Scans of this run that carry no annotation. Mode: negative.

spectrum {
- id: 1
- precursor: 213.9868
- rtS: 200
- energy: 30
#质荷比, 相对强度
78.9197, 53
159.8952, 100
}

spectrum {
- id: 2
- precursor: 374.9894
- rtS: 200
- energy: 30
#质荷比, 相对强度
59.0129, 30
156.9820, 6
173.0150, 33
217.0034, 100
}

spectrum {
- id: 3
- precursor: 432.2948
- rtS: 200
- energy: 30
#质荷比, 相对强度
59.0139, 5
229.1801, 100
}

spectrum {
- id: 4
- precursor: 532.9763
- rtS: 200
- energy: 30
#质荷比, 相对强度
59.0151, 5
217.0053, 100
}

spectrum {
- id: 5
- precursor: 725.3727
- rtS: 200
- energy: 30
#质荷比, 相对强度
89.0247, 7
92.9323, 4
113.0279, 3
283.2291, 4
305.0882, 3
327.2294, 43
397.1314, 100
415.1374, 32
415.1594, 17
725.3818, 89
}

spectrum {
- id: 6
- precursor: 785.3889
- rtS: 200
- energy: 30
#质荷比, 相对强度
235.0790, 5
253.1057, 2
283.2452, 4
287.0670, 2
323.0858, 6
327.2325, 41
397.1293, 100
415.1455, 43
635.2373, 4
665.1729, 3
725.3409, 7
725.3781, 30
}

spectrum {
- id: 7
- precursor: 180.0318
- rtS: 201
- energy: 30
#质荷比, 相对强度
59.0186, 100
}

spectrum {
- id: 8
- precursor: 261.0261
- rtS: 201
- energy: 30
#质荷比, 相对强度
79.9544, 68
96.9596, 100
101.0244, 26
}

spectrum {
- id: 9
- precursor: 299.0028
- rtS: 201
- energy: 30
#质荷比, 相对强度
59.0145, 97
156.9852, 53
173.0133, 66
201.0204, 5
217.0036, 100
223.0279, 17
}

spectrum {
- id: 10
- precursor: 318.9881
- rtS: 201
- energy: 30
#质荷比, 相对强度
59.0180, 39
71.0136, 32
157.1188, 8
176.9733, 100
258.9588, 40
}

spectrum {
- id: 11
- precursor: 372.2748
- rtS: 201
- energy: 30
#质荷比, 相对强度
229.1807, 100
}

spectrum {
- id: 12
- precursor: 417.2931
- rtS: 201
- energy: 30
#质荷比, 相对强度
59.0147, 66
102.0525, 100
316.9594, 11
356.9905, 97
}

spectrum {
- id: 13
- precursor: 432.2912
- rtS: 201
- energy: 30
#质荷比, 相对强度
59.0144, 8
229.1799, 100
}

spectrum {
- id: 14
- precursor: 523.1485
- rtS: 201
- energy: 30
#质荷比, 相对强度
70.0338, 7
120.0129, 20
148.0048, 100
217.0062, 12
256.1028, 13
}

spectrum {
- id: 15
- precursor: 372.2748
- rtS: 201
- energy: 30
#质荷比, 相对强度
229.1826, 100
312.1708, 12
}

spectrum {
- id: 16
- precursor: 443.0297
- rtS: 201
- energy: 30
#质荷比, 相对强度
59.0120, 17
61.9893, 8
159.0125, 100
201.0302, 29
217.0032, 36
239.1701, 45
240.1680, 45
240.9997, 37
283.0114, 6
300.9623, 6
301.0216, 39
301.0323, 36
399.0011, 34
}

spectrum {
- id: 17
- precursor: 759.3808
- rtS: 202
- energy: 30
#质荷比, 相对强度
161.0506, 3
235.0837, 3
257.2348, 2
301.2139, 29
305.0894, 2
397.1356, 100
415.1386, 53
657.1930, 6
699.3386, 13
699.3651, 18
}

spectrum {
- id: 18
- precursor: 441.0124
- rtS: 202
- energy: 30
#质荷比, 相对强度
201.0230, 30
217.0012, 100
397.2959, 3
}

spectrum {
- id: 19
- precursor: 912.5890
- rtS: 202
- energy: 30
#质荷比, 相对强度
89.0208, 47
179.0562, 100
}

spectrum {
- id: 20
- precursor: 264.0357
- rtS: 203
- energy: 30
#质荷比, 相对强度
59.0151, 5
78.0361, 100
122.0246, 64
}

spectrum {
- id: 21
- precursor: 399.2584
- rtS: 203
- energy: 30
#质荷比, 相对强度
59.0121, 18
87.0537, 10
116.0742, 100
159.0153, 7
217.0026, 23
317.0117, 46
355.2509, 10
399.2548, 62
}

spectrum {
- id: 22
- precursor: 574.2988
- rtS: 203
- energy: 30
#质荷比, 相对强度
201.0134, 16
201.0230, 100
311.1686, 50
}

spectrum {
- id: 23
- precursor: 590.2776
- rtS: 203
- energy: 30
#质荷比, 相对强度
61.9881, 4
217.0047, 81
327.1354, 100
456.2116, 21
}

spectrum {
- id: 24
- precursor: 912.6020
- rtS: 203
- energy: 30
#质荷比, 相对强度
179.0539, 1
750.5268, 1
912.6027, 100
}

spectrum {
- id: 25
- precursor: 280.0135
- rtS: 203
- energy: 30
#质荷比, 相对强度
61.9909, 29
78.0352, 100
122.0255, 79
219.9890, 16
}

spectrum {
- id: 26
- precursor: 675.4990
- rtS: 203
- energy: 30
#质荷比, 相对强度
89.0241, 1
276.2136, 11
277.2219, 13
397.1248, 55
397.1518, 13
415.1328, 3
415.1589, 23
675.5054, 100
}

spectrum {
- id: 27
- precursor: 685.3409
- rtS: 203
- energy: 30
#质荷比, 相对强度
125.0293, 21
161.0408, 8
243.2170, 10
287.1851, 43
397.1234, 44
397.1406, 100
415.1385, 13
624.9656, 31
}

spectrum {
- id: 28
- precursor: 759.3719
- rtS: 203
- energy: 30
#质荷比, 相对强度
253.0968, 5
301.2162, 22
397.1314, 100
415.1295, 12
415.1478, 18
699.3292, 30
699.3632, 32
759.3687, 9
}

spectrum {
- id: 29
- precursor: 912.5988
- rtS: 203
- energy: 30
#质荷比, 相对强度
750.5514, 2
912.6060, 100
}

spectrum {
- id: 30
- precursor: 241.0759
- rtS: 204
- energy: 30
#质荷比, 相对强度
59.0155, 100
79.9552, 27
80.9676, 45
98.9973, 40
}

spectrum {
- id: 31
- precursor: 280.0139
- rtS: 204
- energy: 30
#质荷比, 相对强度
61.9899, 31
78.0346, 100
122.0254, 70
}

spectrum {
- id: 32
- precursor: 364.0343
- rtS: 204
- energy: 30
#质荷比, 相对强度
122.0251, 100
204.0178, 22
}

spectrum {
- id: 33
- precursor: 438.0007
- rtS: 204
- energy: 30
#质荷比, 相对强度
78.9618, 10
140.0121, 13
280.0106, 100
377.2417, 27
}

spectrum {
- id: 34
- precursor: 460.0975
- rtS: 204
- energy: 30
#质荷比, 相对强度
175.0003, 51
302.0290, 100
}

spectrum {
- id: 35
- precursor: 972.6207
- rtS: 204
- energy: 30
#质荷比, 相对强度
912.6012, 100
}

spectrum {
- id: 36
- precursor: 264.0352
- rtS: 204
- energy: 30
#质荷比, 相对强度
59.0151, 6
78.0351, 100
122.0233, 69
}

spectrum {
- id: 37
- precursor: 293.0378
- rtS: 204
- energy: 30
#质荷比, 相对强度
68.9925, 19
96.9575, 3
108.0181, 15
151.0262, 100
}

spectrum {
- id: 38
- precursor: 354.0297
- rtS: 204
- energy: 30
#质荷比, 相对强度
41.9977, 21
60.9758, 100
97.0342, 21
101.9990, 97
102.0075, 32
104.9979, 22
105.0018, 66
115.0416, 74
131.0161, 18
147.0082, 26
178.9800, 71
239.0039, 66
}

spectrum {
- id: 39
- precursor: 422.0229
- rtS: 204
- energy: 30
#质荷比, 相对强度
122.0200, 11
122.0278, 22
280.0125, 100
385.9077, 59
}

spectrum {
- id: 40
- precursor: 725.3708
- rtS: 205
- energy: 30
#质荷比, 相对强度
327.2250, 35
397.1267, 100
}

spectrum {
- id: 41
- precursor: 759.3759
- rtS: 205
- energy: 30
#质荷比, 相对强度
287.0817, 2
301.2141, 29
305.0905, 3
397.1346, 100
415.1351, 9
415.1538, 18
699.3375, 10
699.3622, 15
699.3970, 8
}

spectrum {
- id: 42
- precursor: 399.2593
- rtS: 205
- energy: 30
#质荷比, 相对强度
87.0563, 8
116.0740, 65
217.0031, 31
229.1520, 13
284.2320, 35
355.2773, 39
399.2618, 100
}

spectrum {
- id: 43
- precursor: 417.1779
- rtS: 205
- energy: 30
#质荷比, 相对强度
59.0151, 16
102.0517, 5
151.0255, 11
255.2333, 8
265.1469, 100
356.9848, 19
}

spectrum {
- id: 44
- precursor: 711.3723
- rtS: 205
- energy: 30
#质荷比, 相对强度
161.0408, 13
235.0869, 6
253.2157, 17
305.0869, 3
397.1364, 100
415.1439, 38
651.3287, 3
651.3647, 47
711.3657, 16
}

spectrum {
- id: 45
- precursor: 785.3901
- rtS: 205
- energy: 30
#质荷比, 相对强度
327.2392, 52
397.1305, 100
415.1393, 24
415.1594, 39
725.3907, 31
}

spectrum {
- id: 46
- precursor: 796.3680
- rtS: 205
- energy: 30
#质荷比, 相对强度
122.0250, 100
397.1224, 47
}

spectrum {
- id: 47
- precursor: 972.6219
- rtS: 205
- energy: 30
#质荷比, 相对强度
912.6052, 100
}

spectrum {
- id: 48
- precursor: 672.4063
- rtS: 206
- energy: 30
#质荷比, 相对强度
114.0553, 5
116.0351, 2
144.0655, 10
170.0456, 6
188.0618, 4
190.0731, 11
262.0918, 60
273.1843, 2
365.3271, 3
397.1308, 6
398.1227, 5
409.3065, 9
415.1371, 5
416.1458, 5
654.3867, 6
654.4166, 4
672.4070, 100
}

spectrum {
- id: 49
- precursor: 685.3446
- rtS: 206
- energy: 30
#质荷比, 相对强度
287.1975, 100
415.1499, 90
}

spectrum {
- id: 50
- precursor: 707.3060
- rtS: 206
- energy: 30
#质荷比, 相对强度
662.3093, 15
668.3106, 45
707.3059, 100
}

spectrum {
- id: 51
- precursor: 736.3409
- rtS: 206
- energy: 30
#质荷比, 相对强度
61.9889, 100
235.1020, 3
278.2230, 5
397.1256, 38
397.1559, 7
398.1353, 22
399.1446, 20
400.1188, 4
400.1404, 3
415.1418, 10
416.1384, 9
417.1352, 9
676.3246, 26
676.3666, 9
736.3439, 18
}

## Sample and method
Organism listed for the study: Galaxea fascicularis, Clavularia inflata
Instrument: ABI Sciex 6600 TripleTOF
Study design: Two symbiotic corals, the stony coral Galaxea fascicularis and the soft coral Clavularia inflata, were exposed to acute heat stress (33 °C for 72 h) or kept at 27 °C. Whole holobiont metabolomes were compared to identify lineage-specific thermal responses.
Time: 72 h
Treatment: control (27 °C)
Method: HILIC, negative mode
Material: whole coral holobiont
Sample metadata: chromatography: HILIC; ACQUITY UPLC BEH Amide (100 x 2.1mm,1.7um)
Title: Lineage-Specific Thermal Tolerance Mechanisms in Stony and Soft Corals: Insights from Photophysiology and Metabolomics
